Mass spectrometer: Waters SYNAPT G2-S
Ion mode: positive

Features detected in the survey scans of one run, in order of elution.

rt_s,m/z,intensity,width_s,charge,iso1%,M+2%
460,370.295,5.5e3,12,-,-,-
468,316.321,2.9e4,12,-,-,-
476,285.203,9.3e3,16,-,-,-
480,337.104,8.7e3,12,-,-,-
488,359.239,3.0e4,12,1,17,-
488,332.331,5.7e3,12,-,-,-
491,241.177,1.1e4,23,-,-,-
516,365.136,7.1e4,12,1,21,-
516,335.219,3.4e3,25,-,-,-
519,335.125,1.9e5,12,-,-,-
519,610.021,5.3e4,15,3,100,-
519,624.696,4.8e4,15,-,-,-
519,623.379,3.2e4,15,-,-,-
519,637.719,2.1e4,15,-,-,-
519,580.670,1.9e4,12,-,-,-
519,654.382,1.6e4,15,-,-,-
519,638.387,1.2e4,20,-,-,-
519,600.671,1.1e4,15,-,-,-
519,579.353,9.6e3,12,-,-,-
519,149.024,3.7e3,15,-,-,-
524,749.446,1.1e5,13,-,-,-
524,522.303,6.7e4,17,-,-,-
524,536.644,5.6e4,17,-,-,-
524,705.419,5.0e4,13,2,84,-
524,793.471,4.0e4,20,2,84,-
524,595.350,3.9e4,20,-,-,-
524,702.941,2.5e4,13,-,-,-
524,551.654,2.5e4,17,-,-,-
524,535.327,2.2e4,25,-,-,-
524,713.406,1.5e4,20,-,-,-
524,815.987,1.4e4,17,-,-,-
524,566.329,1.3e4,17,-,-,-
524,478.276,8.8e3,13,-,-,-
524,837.500,7.2e3,12,-,-,-
524,500.300,7.1e3,20,-,-,-
524,739.459,5.9e3,24,-,-,-
524,544.325,4.4e3,17,-,-,-
524,571.320,4.1e3,12,-,-,-
528,661.393,1.1e5,17,-,-,-
528,617.367,8.9e4,17,2,60,-
528,683.908,4.7e4,13,-,-,-
528,680.928,3.7e4,17,2,72,-
528,669.381,2.8e4,17,-,-,-
528,650.403,1.4e4,25,-,-,-
528,692.393,6.3e3,13,-,-,-
528,645.394,5.5e3,17,-,-,-
533,485.289,7.1e4,17,-,-,-
533,529.315,3.9e4,17,1,22,-
533,573.341,1.0e4,22,2,53,-
536,727.459,8.7e4,17,-,-,-
536,441.263,3.5e4,13,-,-,-
536,683.432,2.0e4,17,1,31,10
536,678.477,6.4e3,12,-,-,-
536,668.401,3.7e3,20,-,-,-
536,710.450,2.9e3,20,-,-,-
541,639.406,3.2e4,15,1,33,-
541,596.383,1.6e4,15,-,-,-
541,634.450,1.0e4,15,-,-,-
541,419.276,7.7e3,12,-,-,-
541,375.250,6.2e3,12,-,-,-
541,611.353,6.0e3,20,-,-,-
541,331.224,6.0e3,12,-,-,-
553,297.240,2.5e4,13,1,17,-
553,341.266,1.1e4,20,-,-,-
553,487.360,4.2e3,20,1,24,-
553,531.385,3.4e3,20,1,29,-
553,228.232,3.1e3,35,-,-,-
556,677.479,2.1e4,16,-,-,-
556,517.370,9.1e3,20,-,-,-
556,473.344,5.4e3,21,-,-,-
556,561.395,5.2e3,24,-,-,-
556,443.333,4.3e3,21,-,-,-
565,170.097,5.8e3,154,1,19,-
569,311.256,5.9e4,20,1,17,-
569,144.102,2.9e3,79,-,-,-
569,184.889,2.9e3,76,-,-,-
573,337.235,1.1e4,12,-,-,-
573,215.126,3.2e3,258,-,-,-
573,256.264,2.9e3,20,-,-,-
576,355.282,2.0e4,23,1,19,-
576,399.308,8.3e3,15,-,-,-
576,793.563,5.3e3,12,-,-,-
581,124.087,8.1e3,255,-,-,-
584,325.271,1.6e4,12,-,-,-
589,437.297,2.2e4,13,-,-,-
589,369.297,3.7e3,16,-,-,-
593,501.376,4.1e3,24,-,-,-
597,173.079,1.1e4,258,-,-,-
597,311.127,3.5e3,20,-,-,-
601,466.318,3.1e4,12,-,-,-
601,550.628,3.7e3,12,1,37,-
612,495.338,1.9e4,12,-,-,-
625,226.952,3.8e3,166,-,-,-
628,524.359,3.1e4,16,-,-,-
636,413.266,2.6e4,16,1,24,4
636,393.297,7.5e3,13,-,-,-
636,429.240,5.2e3,16,-,-,-
645,553.380,1.8e4,11,2,59,-
645,550.903,5.7e3,11,2,73,-
659,582.401,1.4e4,15,2,65,-
659,579.923,6.0e3,15,-,-,-
668,441.297,6.2e3,28,1,25,4
676,611.422,7.6e3,16,2,65,-
676,608.944,3.6e3,12,2,74,-
695,640.442,4.3e3,11,2,72,-
736,610.183,4.9e3,15,1,50,44
770,685.432,5.0e3,20,1,46,-
794,217.105,6.1e3,258,-,-,-
794,229.141,4.6e3,262,-,-,-
794,216.923,3.9e3,16,-,-,-
798,242.926,6.9e3,20,-,-,-
798,230.141,4.3e3,15,-,-,-
798,194.118,3.0e3,15,-,-,-
806,101.950,4.8e3,12,-,-,-
806,130.958,3.6e3,12,-,-,-
822,113.964,1.6e4,32,-,-,-
826,190.933,5.1e3,47,-,-,-
826,141.959,3.2e3,39,-,-,-
830,137.988,1.1e4,36,1,4,-
